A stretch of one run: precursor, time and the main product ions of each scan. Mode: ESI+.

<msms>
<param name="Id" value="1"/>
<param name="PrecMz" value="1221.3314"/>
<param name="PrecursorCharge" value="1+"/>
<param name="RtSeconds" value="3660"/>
<mz>357.056 504.182 593.120 865.841 945.115 1149.907 1185.458 1186.501 1187.368 1188.629</mz>
<rel_int>15 9 15 12 31 5 16 26 100 12</rel_int>
</msms>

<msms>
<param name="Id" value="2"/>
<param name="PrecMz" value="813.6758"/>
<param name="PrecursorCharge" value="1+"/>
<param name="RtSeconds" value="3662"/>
<mz>184.012 184.979 796.680</mz>
<rel_int>100 12 19</rel_int>
</msms>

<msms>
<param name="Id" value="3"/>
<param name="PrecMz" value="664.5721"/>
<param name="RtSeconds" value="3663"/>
<mz>287.228 288.160 289.164 341.239 342.287 343.293 361.278 362.232 363.263 608.379 629.525 646.757 647.554</mz>
<rel_int>6 8 4 29 50 33 3 9 5 6 19 6 100</rel_int>
</msms>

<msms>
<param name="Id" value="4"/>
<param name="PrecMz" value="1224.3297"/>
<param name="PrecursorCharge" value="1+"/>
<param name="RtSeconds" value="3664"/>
<mz>250.892 341.103 355.099 429.124 431.000 505.154 606.569 817.822 832.741 909.277 1187.154 1188.255 1189.141 1202.986 1205.660</mz>
<rel_int>13 67 14 20 48 16 23 97 89 20 100 60 67 35 60</rel_int>
</msms>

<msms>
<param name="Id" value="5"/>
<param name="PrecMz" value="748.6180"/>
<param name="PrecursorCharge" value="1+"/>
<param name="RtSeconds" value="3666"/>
<mz>184.008 184.949 364.195 385.246 426.432 607.560</mz>
<rel_int>100 4 13 5 9 49</rel_int>
</msms>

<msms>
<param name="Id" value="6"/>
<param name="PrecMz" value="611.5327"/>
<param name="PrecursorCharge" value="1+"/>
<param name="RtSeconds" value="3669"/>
<mz>141.084 155.105 169.106 213.104 225.162 227.147 263.332 269.186 281.214 287.249 295.226 297.275 307.340 313.233 343.318 351.316 355.062 356.046 369.260 371.268 537.410 593.619</mz>
<rel_int>9 13 9 13 23 7 19 24 79 15 100 12 13 39 8 13 36 58 86 37 8 16</rel_int>
</msms>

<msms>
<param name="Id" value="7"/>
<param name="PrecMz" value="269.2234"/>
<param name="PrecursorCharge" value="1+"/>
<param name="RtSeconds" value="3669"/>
<mz>117.128 131.054 143.110 145.093 147.117 149.092 157.025 159.124 161.129 171.064 173.124 175.104 185.100 187.120 189.170 199.097 201.107 213.094 227.147 233.201 241.156 251.251</mz>
<rel_int>8 13 9 11 9 5 26 7 5 85 20 7 78 42 6 100 43 54 35 8 16 27</rel_int>
</msms>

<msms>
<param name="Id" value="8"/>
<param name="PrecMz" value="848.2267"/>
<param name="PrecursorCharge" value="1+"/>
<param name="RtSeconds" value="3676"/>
<mz>183.964 206.972 237.005 311.035 341.017 355.008 371.020 385.140 429.043 445.031 459.066 533.178 707.613 788.552 789.583</mz>
<rel_int>5 8 100 11 5 12 11 4 10 11 6 6 6 19 5</rel_int>
</msms>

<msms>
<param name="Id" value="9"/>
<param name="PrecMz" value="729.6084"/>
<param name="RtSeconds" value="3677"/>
<mz>285.242 339.278 340.327 355.102 364.202 365.176 390.279 391.380 392.281 407.252 408.388 409.337 410.362 432.332 456.246 546.443 624.564 669.640 670.469 711.585 712.486 720.599</mz>
<rel_int>11 12 12 13 23 11 31 30 14 47 52 19 21 11 18 15 17 42 95 37 100 33</rel_int>
</msms>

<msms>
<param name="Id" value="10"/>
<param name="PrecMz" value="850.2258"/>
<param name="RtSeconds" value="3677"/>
<mz>184.005 207.070 237.048 238.035 239.039 311.118 312.060 313.064 341.106 355.033 357.058 371.097 373.081 385.081 429.100 431.111 445.098 447.137 461.184 708.602 709.635 791.612</mz>
<rel_int>13 8 100 31 31 11 5 5 5 9 7 7 8 4 6 7 9 11 7 23 44 6</rel_int>
</msms>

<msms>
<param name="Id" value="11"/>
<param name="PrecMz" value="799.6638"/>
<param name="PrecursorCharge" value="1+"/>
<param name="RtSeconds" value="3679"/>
<mz>183.953 184.820 658.584 781.637</mz>
<rel_int>100 4 11 21</rel_int>
</msms>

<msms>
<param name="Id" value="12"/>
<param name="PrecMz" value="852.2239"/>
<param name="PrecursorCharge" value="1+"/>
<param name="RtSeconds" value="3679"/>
<mz>184.072 185.076 225.056 237.078 238.078 239.074 240.076 311.093 313.093 668.586 669.596</mz>
<rel_int>100 5 3 85 37 52 11 4 3 5 3</rel_int>
</msms>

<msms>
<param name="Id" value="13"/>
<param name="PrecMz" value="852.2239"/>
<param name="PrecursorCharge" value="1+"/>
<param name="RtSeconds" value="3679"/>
<mz>184.076 207.034 237.019 238.006 238.989 239.999 241.019 311.095 312.012 355.070 357.085 357.990 373.154 431.163 448.116 449.084 535.200 668.630 710.672 711.701 792.566 793.579</mz>
<rel_int>47 8 93 48 64 17 8 9 10 7 10 9 8 12 7 8 7 7 57 37 100 63</rel_int>
</msms>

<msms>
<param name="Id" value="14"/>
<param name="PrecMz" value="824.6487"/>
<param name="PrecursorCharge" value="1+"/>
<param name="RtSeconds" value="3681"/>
<mz>183.965 641.611 683.569 765.561 794.916</mz>
<rel_int>98 3 100 15 3</rel_int>
</msms>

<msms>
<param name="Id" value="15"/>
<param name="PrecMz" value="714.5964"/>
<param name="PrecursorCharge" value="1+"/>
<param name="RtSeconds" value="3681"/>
<mz>313.209 339.275 367.302 387.243 679.548 697.588</mz>
<rel_int>3 4 13 9 16 100</rel_int>
</msms>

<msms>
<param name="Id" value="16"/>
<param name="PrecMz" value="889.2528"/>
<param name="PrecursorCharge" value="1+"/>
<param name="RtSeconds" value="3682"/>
<mz>146.981 164.119 184.072 185.076 218.193 603.717 610.324 623.743 654.644 683.597 684.598 705.575 706.578 822.838 830.576</mz>
<rel_int>69 3 100 6 4 4 3 3 3 12 13 35 30 3 6</rel_int>
</msms>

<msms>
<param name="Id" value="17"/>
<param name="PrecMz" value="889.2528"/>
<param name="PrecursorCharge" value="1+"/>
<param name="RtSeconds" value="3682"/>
<mz>184.192 705.596 706.624 829.597 830.635</mz>
<rel_int>4 16 12 100 47</rel_int>
</msms>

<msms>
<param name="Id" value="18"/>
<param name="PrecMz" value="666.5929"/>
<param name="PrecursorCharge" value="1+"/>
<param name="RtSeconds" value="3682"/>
<mz>339.276 340.266 341.400 365.281 366.317 367.306 610.462 630.748 631.595 632.354 648.609 649.588</mz>
<rel_int>7 11 9 6 14 14 4 4 94 4 6 100</rel_int>
</msms>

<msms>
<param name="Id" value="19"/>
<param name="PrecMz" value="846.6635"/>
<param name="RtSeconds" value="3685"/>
<mz>183.978 661.587 663.628 705.528 787.578 788.632 803.585 828.677</mz>
<rel_int>17 38 5 9 100 5 7 8</rel_int>
</msms>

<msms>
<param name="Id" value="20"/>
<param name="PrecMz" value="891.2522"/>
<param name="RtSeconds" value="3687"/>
<mz>183.984 185.032 604.444 605.344 670.511 705.531 707.626 708.871 790.733 800.165 802.665 809.592 830.011 831.560 832.712 873.709</mz>
<rel_int>100 8 4 3 5 3 3 5 3 4 3 8 4 36 19 6</rel_int>
</msms>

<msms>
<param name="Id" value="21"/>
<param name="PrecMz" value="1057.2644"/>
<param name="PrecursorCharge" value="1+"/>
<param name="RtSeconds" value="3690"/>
<mz>250.966 266.945 268.032 268.991 281.138 282.061 324.950 340.943 341.929 342.982 355.088 356.139 357.086 371.062 372.220 372.989 429.075 430.102 445.118 446.157 447.073 519.091</mz>
<rel_int>14 15 18 14 58 14 23 51 15 15 100 37 34 95 35 26 58 39 52 42 35 16</rel_int>
</msms>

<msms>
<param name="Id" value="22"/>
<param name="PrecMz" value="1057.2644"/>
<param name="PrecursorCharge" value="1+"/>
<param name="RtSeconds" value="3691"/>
<mz>250.887 265.007 267.082 268.149 281.118 282.003 341.099 342.127 355.063 356.124 371.097 372.063 429.147 430.061 445.185 446.126 504.214 519.192 520.135 734.103 917.476 1039.752</mz>
<rel_int>13 10 32 10 28 9 46 15 100 37 42 34 42 8 49 44 10 20 12 8 7 12</rel_int>
</msms>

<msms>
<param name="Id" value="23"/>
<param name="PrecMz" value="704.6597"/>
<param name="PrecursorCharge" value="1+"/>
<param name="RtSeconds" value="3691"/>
<mz>183.964 184.918 379.364 393.331 407.365 408.344 409.393 410.414 487.426 488.408 489.437 490.435 516.494 517.460 518.409 600.535 628.565 629.774 647.606 670.590 687.908 688.545</mz>
<rel_int>73 5 4 4 14 21 9 11 8 16 3 9 13 7 18 20 4 11 22 8 13 100</rel_int>
</msms>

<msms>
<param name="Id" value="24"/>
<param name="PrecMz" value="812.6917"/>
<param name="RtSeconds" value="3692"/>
<mz>183.975 184.914 630.812 650.706 753.595 794.630 795.658</mz>
<rel_int>100 4 3 34 7 4 25</rel_int>
</msms>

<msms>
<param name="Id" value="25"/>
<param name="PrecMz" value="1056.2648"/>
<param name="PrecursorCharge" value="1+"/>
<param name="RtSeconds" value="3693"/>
<mz>250.937 266.898 280.926 298.979 325.031 341.037 354.995 356.109 371.050 414.997 428.465 429.115 444.996 503.124 519.042 593.059 667.109 773.604 774.573 813.550 957.746 1038.839</mz>
<rel_int>13 33 35 4 13 41 95 3 100 7 5 56 57 10 28 3 3 6 6 3 3 3</rel_int>
</msms>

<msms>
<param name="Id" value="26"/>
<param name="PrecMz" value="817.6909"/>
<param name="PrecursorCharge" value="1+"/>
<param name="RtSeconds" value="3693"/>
<mz>124.999 184.072 185.075 186.076 187.080</mz>
<rel_int>4 100 33 29 5</rel_int>
</msms>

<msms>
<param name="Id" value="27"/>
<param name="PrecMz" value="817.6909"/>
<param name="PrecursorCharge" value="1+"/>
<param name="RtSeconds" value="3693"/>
<mz>183.991 184.979 185.990 187.043 676.689 756.783 758.661 774.580 799.697</mz>
<rel_int>100 42 40 9 4 3 10 5 33</rel_int>
</msms>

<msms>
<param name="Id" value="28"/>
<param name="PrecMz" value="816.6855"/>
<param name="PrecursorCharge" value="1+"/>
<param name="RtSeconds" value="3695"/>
<mz>124.999 184.072 185.076 186.076</mz>
<rel_int>4 100 30 18</rel_int>
</msms>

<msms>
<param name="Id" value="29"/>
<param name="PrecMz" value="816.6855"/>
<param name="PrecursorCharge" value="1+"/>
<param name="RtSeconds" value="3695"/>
<mz>184.023 184.984 185.975 798.737</mz>
<rel_int>100 39 23 26</rel_int>
</msms>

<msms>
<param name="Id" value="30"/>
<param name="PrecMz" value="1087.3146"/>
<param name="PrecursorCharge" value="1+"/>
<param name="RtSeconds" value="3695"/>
<mz>266.967 281.065 282.186 283.082 341.100 355.093 356.094 357.139 429.143 430.057 431.170 445.184 446.192 503.135 504.156 505.099 577.057 578.168 579.181 1038.206 1039.178 1053.371</mz>
<rel_int>6 15 7 6 6 27 23 14 19 14 13 6 5 19 9 12 7 7 5 9 100 16</rel_int>
</msms>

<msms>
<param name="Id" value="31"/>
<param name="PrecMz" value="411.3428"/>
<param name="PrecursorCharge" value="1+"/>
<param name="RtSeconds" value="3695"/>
<mz>95.087 109.071 123.088 137.098 155.108 165.134 183.120 411.339</mz>
<rel_int>42 31 5 9 97 7 100 53</rel_int>
</msms>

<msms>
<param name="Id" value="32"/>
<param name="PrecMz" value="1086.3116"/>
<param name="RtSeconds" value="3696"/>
<mz>250.937 266.946 281.043 324.948 341.070 355.031 371.101 429.062 445.182 503.112 577.223 799.233 1021.080 1037.071 1051.169</mz>
<rel_int>5 10 26 4 20 81 13 55 11 52 10 3 4 100 31</rel_int>
</msms>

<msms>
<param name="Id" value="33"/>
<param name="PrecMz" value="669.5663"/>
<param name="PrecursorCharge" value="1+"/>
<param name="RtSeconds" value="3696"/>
<mz>650.672 651.751 669.565</mz>
<rel_int>1 2 100</rel_int>
</msms>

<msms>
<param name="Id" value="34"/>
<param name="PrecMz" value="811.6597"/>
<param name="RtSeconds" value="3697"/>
<mz>183.993 628.517 670.637 751.611 752.562 793.662</mz>
<rel_int>100 4 3 26 54 32</rel_int>
</msms>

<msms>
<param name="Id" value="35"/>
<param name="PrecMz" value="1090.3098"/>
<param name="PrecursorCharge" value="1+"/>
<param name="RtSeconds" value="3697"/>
<mz>268.052 281.141 285.897 355.186 356.041 356.925 415.169 416.161 430.087 431.282 432.297 480.673 505.087 506.268 507.115 521.230 825.660 851.622 1041.308 1055.309</mz>
<rel_int>4 5 23 27 14 12 7 6 7 31 4 11 8 17 9 12 13 21 100 43</rel_int>
</msms>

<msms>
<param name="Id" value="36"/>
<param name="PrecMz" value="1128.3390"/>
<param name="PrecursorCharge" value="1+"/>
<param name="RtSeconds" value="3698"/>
<mz>250.087 403.264 421.356 429.064 451.443 498.486 499.463 501.208 504.335 510.523 522.335 592.326 687.141 806.497 813.404 849.788 903.947 986.835 1075.905 1093.189 1110.966 1111.859</mz>
<rel_int>6 8 5 8 6 53 100 16 6 16 15 7 14 54 19 11 3 4 14 13 24 18</rel_int>
</msms>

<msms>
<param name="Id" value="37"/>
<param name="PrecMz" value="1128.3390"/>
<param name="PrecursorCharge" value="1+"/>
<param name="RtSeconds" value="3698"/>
<mz>326.356 356.056 421.345 429.207 439.355 497.282 498.293 499.355 505.090 518.540 521.156 548.143 642.558 759.386 805.525 945.076 997.578 1069.908 1071.236 1074.656 1110.479</mz>
<rel_int>4 6 8 8 15 10 100 7 7 7 4 5 4 4 21 7 3 5 9 5 30</rel_int>
</msms>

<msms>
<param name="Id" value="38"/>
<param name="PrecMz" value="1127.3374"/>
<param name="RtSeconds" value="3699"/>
<mz>473.376 498.295 499.695 502.248 522.377 544.816 603.662 688.465 742.641 788.710 804.049 818.323 827.620 834.870 842.115 899.727 943.756 946.591 1027.521 1067.854 1108.840 1109.713</mz>
<rel_int>12 100 12 17 37 13 12 10 14 10 10 10 10 13 23 15 18 11 25 27 64 11</rel_int>
</msms>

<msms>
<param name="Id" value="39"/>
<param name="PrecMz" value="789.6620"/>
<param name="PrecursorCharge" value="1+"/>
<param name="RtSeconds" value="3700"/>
<mz>184.020 184.989 185.970 771.723</mz>
<rel_int>100 22 7 13</rel_int>
</msms>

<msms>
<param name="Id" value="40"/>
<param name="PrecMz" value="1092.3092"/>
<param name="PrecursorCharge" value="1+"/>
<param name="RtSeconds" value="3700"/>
<mz>282.124 283.064 342.051 343.040 355.164 356.035 356.966 358.017 359.058 360.136 431.132 432.162 433.107 505.098 506.231 507.165 508.038 579.157 1041.662 1042.586 1043.225 1057.311</mz>
<rel_int>6 7 8 8 14 17 42 22 12 8 23 19 9 19 16 14 9 10 7 20 100 34</rel_int>
</msms>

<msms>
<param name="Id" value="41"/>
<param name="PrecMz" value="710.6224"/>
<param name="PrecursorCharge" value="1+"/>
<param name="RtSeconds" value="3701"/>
<mz>184.102 185.034 264.196 270.224 405.304 411.400 412.343 423.445 424.350 429.301 430.351 431.377 439.515 564.472 582.355 586.586 612.753 622.435 664.613 665.462 692.562 693.584</mz>
<rel_int>19 10 32 7 7 13 9 54 62 8 9 6 8 6 8 94 15 12 14 100 25 16</rel_int>
</msms>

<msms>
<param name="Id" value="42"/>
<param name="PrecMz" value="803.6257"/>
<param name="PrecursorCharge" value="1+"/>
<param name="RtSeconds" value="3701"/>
<mz>183.998 184.996 662.668 744.583 760.616</mz>
<rel_int>100 11 8 15 5</rel_int>
</msms>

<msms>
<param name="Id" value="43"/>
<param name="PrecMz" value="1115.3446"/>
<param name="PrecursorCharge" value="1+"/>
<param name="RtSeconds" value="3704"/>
<mz>281.155 355.133 356.169 357.088 371.213 429.038 430.012 431.155 445.048 503.350 504.119 505.112 563.134 578.327 578.994 681.526 802.620 806.776 973.930 1038.577 1039.259 1053.265</mz>
<rel_int>74 95 72 43 40 38 20 100 41 71 50 81 23 22 20 25 22 22 28 44 59 60</rel_int>
</msms>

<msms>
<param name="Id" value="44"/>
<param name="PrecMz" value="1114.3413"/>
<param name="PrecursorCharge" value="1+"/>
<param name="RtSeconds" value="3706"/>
<mz>251.937 281.029 342.105 355.116 356.054 371.033 372.069 416.079 429.097 430.095 446.111 504.109 520.401 577.157 791.757 859.697 1022.316 1038.272 1050.723 1051.480 1052.408 1056.959</mz>
<rel_int>11 31 17 100 90 12 23 11 69 61 19 24 14 18 12 12 16 91 17 13 29 12</rel_int>
</msms>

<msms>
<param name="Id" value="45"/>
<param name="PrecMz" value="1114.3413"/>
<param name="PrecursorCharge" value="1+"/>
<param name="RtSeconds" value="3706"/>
<mz>264.762 266.995 280.974 324.975 340.962 355.159 371.172 429.099 445.101 503.153 563.147 577.089 704.446 724.984 755.267 799.097 847.037 958.730 1027.015 1037.078 1051.368 1092.700</mz>
<rel_int>8 8 33 7 20 100 8 57 19 61 6 19 5 11 7 8 15 5 7 36 13 7</rel_int>
</msms>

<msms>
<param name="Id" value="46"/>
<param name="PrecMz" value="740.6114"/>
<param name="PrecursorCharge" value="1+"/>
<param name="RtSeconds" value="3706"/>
<mz>387.244 393.315 467.374 599.507 681.559 705.576 723.561 724.282</mz>
<rel_int>6 9 9 13 5 12 100 3</rel_int>
</msms>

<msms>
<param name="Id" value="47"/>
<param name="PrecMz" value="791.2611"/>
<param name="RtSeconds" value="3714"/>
<mz>184.072 185.075 186.076 237.077 238.078</mz>
<rel_int>100 17 11 6 3</rel_int>
</msms>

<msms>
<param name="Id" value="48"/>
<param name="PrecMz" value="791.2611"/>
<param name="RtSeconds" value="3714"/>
<mz>183.996 185.004 185.982 236.978 238.035 238.992 240.043 373.158 606.569 609.941 649.618 772.630</mz>
<rel_int>100 32 18 27 17 13 5 4 10 3 3 11</rel_int>
</msms>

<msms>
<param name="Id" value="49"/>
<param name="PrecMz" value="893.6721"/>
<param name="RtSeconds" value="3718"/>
<mz>184.007 185.025 708.651 834.454 875.884</mz>
<rel_int>100 14 25 6 3</rel_int>
</msms>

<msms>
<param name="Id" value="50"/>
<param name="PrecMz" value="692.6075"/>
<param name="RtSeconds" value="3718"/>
<mz>183.938 339.233 340.255 341.268 392.369 393.245 395.288 421.319 573.490 657.648 674.669 675.580 676.519</mz>
<rel_int>16 4 4 3 4 3 7 6 9 29 8 100 4</rel_int>
</msms>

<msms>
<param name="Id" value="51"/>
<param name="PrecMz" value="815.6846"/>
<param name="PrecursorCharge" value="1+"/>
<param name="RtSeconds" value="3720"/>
<mz>184.035 185.048 186.048 797.744</mz>
<rel_int>100 18 5 17</rel_int>
</msms>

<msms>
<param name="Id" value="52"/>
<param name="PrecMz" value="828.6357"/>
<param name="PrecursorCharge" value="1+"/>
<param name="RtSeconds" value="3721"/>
<mz>184.000 685.586 686.611 687.622 769.533</mz>
<rel_int>30 8 15 100 6</rel_int>
</msms>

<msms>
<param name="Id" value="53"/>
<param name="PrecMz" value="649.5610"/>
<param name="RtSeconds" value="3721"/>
<mz>264.215 265.190 282.207 283.215 289.213 290.183 291.199 300.215 301.206 341.245 342.256 343.260 346.242 363.338 364.257 365.237 366.324 408.324 409.364 630.622 631.558</mz>
<rel_int>11 9 15 5 10 15 8 19 9 13 24 14 5 7 18 13 3 5 3 12 100</rel_int>
</msms>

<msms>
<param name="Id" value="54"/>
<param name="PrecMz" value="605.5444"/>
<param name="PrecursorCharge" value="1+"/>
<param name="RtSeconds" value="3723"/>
<mz>265.253 271.268 289.200 291.333 345.301 347.317 363.272 365.290 375.343 381.311 395.271 415.470 495.489 507.436 513.498 521.394 531.604 586.692 587.558 588.364</mz>
<rel_int>5 10 31 4 6 3 37 100 3 5 4 3 11 3 58 3 9 11 99 5</rel_int>
</msms>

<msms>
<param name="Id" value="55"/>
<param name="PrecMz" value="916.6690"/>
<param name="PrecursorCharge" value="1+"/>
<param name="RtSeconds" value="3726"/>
<mz>184.034 550.395 561.371 568.366 606.420 622.575 731.681 732.643 733.665 775.756 789.741 797.815 829.616 855.910 856.700 857.562 858.643 880.637 881.666 883.894 898.622 899.769</mz>
<rel_int>38 11 6 7 17 6 51 7 22 8 10 6 6 6 50 100 10 11 14 6 29 9</rel_int>
</msms>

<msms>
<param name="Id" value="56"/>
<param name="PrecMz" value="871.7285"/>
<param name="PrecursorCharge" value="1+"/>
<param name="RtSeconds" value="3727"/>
<mz>183.999 685.680 686.603 687.589 688.468 730.512 731.589 749.651 812.583 813.672 829.523 853.704 854.703</mz>
<rel_int>13 6 58 4 4 5 90 10 17 15 100 14 4</rel_int>
</msms>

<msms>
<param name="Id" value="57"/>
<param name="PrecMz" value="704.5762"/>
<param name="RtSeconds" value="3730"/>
<mz>184.004 203.121 269.149 287.169 297.186 315.209 355.253 383.281 392.291 409.257 431.276 459.320 487.369 515.393 519.523 599.502 627.515 669.613 686.553 687.529 688.209</mz>
<rel_int>24 3 3 8 5 15 25 54 4 4 25 3 5 15 6 5 12 5 6 100 5</rel_int>
</msms>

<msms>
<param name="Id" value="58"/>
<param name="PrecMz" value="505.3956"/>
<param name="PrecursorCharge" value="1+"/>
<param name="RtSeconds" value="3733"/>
<mz>147.104 193.171 239.145 281.066 282.168 283.052 313.314 333.299 339.101 343.059 401.058 416.151 417.041 421.332 445.482 446.236 447.429 460.269 477.435 487.520 488.383 489.172</mz>
<rel_int>6 11 9 45 26 59 21 7 7 10 9 6 28 12 7 13 32 9 6 100 10 19</rel_int>
</msms>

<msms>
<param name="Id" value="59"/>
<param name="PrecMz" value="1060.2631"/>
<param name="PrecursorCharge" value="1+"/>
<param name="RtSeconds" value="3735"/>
<mz>266.973 281.020 282.061 283.094 325.085 341.086 343.049 355.078 356.090 357.185 358.114 371.184 372.097 373.074 374.122 430.092 432.130 436.271 445.149 446.131 447.196 1041.993</mz>
<rel_int>43 44 29 40 27 35 42 71 41 92 37 100 43 89 41 43 23 31 36 53 45 63</rel_int>
</msms>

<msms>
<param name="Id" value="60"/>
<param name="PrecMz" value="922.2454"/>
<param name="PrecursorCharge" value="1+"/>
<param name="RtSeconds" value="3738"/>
<mz>206.992 237.042 281.090 311.078 341.044 355.048 371.078 385.134 429.079 445.176 459.126 533.184 607.124 681.291</mz>
<rel_int>6 100 6 17 5 14 10 6 9 7 7 4 5 3</rel_int>
</msms>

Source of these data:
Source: Mus musculus
Sample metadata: strain: C57BL/6J; method: LC-MS/MS lipidomics, HSS T3 column, Velos Orbitrap, positive mode; material: lung
Study: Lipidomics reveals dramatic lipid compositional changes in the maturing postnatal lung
